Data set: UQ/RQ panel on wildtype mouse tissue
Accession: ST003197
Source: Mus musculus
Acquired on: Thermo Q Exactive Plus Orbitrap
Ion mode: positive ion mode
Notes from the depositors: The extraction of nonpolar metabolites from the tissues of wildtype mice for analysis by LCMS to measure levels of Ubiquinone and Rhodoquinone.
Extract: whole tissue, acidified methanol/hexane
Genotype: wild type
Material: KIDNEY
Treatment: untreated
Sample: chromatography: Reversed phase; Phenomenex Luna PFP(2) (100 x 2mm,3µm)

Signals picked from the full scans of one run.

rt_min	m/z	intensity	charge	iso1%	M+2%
3.66	815.575	5.6e4	-	-	-
3.67	880.601	1.8e4	-	-	-
3.69	839.562	2.1e4	-	-	-
3.71	758.223	2.7e4	-	-	-
3.78	700.576	3.3e4	-	-	-
3.79	877.550	1.8e4	-	-	-
3.86	880.583	1.8e4	-	-	-
3.88	859.530	2.8e4	-	-	-
3.88	892.522	2.0e4	-	-	-
3.90	902.571	2.9e4	-	-	-
3.91	876.547	3.1e4	-	-	-
3.92	885.549	3.5e4	-	-	-
3.92	839.538	3.1e4	-	-	-
3.92	689.550	1.9e4	-	-	-
3.94	839.560	3.1e4	-	-	-
3.94	883.532	1.9e4	-	-	-
3.94	803.559	1.7e4	-	-	-
3.95	611.540	4.1e4	-	-	-
3.95	907.622	4.0e4	-	-	-
3.95	890.578	2.6e4	-	-	-
3.95	606.468	2.1e4	-	-	-
3.95	717.539	1.8e4	-	-	-
3.96	841.553	4.8e4	-	-	-
3.96	623.503	4.3e4	-	-	-
3.96	900.555	2.3e4	-	-	-
3.96	648.481	1.9e4	-	-	-
3.97	845.537	2.1e4	-	-	-
3.97	727.544	1.8e4	-	-	-
3.98	720.563	4.9e4	1	26	-
3.98	625.517	4.8e4	1	49	-
3.98	864.602	4.3e4	-	-	-
3.98	605.548	3.1e4	-	-	-
3.98	641.549	2.2e4	-	-	-
3.98	860.625	2.2e4	-	-	-
3.98	824.601	2.2e4	-	-	-
3.99	731.599	5.5e4	-	-	-
3.99	747.578	4.3e4	-	-	-
3.99	886.547	2.6e4	-	-	-
3.99	690.503	2.4e4	-	-	-
3.99	705.582	2.3e4	-	-	-
3.99	801.677	2.3e4	-	-	-
4.00	856.585	6.9e4	1	58	26
4.00	749.531	4.4e4	-	-	-
4.00	624.507	2.5e4	-	-	-
4.00	823.604	2.4e4	-	-	-
4.00	855.565	2.0e4	-	-	-
4.01	725.530	4.7e4	-	-	-
4.01	726.544	3.8e4	-	-	-
4.01	884.539	3.7e4	-	-	-
4.01	872.714	3.7e4	-	-	-
4.02	844.520	5.1e4	1	60	-
4.02	635.982	2.4e4	-	-	-
4.02	852.556	2.0e4	-	-	-
4.02	773.573	1.9e4	-	-	-
4.02	676.518	1.7e4	-	-	-
4.03	742.546	5.4e4	-	-	-
4.03	900.747	5.0e4	1	59	-
4.03	839.626	2.5e4	-	-	-
4.03	887.760	2.1e4	-	-	-
4.03	882.603	1.9e4	-	-	-
4.04	822.609	5.3e4	1	54	-
4.04	926.756	1.8e4	-	-	-
4.05	748.526	6.6e4	-	-	-
4.05	797.596	3.6e4	-	-	-
4.05	862.638	2.6e4	-	-	-
4.05	691.517	2.0e4	-	-	-
4.06	603.451	2.0e4	-	-	-
4.06	952.577	1.9e4	1	58	-
4.07	838.628	5.5e4	-	-	-
4.07	684.553	1.9e4	-	-	-
4.08	635.459	6.4e4	-	-	-
4.08	696.501	3.1e4	-	-	-
4.08	874.786	2.4e4	-	-	-
4.08	909.529	2.3e4	-	-	-
4.09	647.510	2.9e4	-	-	-
4.09	604.392	2.7e4	-	-	-
4.09	612.175	2.1e4	-	-	-
4.10	840.529	6.1e4	-	-	-
4.10	645.497	3.7e4	-	-	-
4.10	868.651	1.8e4	-	-	-
4.10	818.477	1.8e4	-	-	-
4.11	833.443	3.1e4	-	-	-
4.12	614.483	6.7e4	-	-	-
4.12	817.443	4.0e4	-	-	-
4.12	960.711	3.5e4	-	-	-
4.12	692.523	3.1e4	-	-	-
4.12	638.655	3.1e4	1	38	-
4.12	654.550	2.7e4	-	-	-
4.12	778.212	2.5e4	-	-	-
4.12	942.689	2.2e4	-	-	-
4.12	935.613	2.1e4	-	-	-
4.13	968.702	5.5e4	1	71	-
4.13	742.557	4.1e4	-	-	-
4.13	632.638	2.0e4	-	-	-
4.14	616.465	4.9e4	-	-	-
4.14	660.491	4.4e4	-	-	-
4.14	879.498	3.6e4	-	-	-
4.14	668.543	2.7e4	-	-	-
4.14	630.461	2.6e4	-	-	-
4.14	631.467	2.4e4	-	-	-
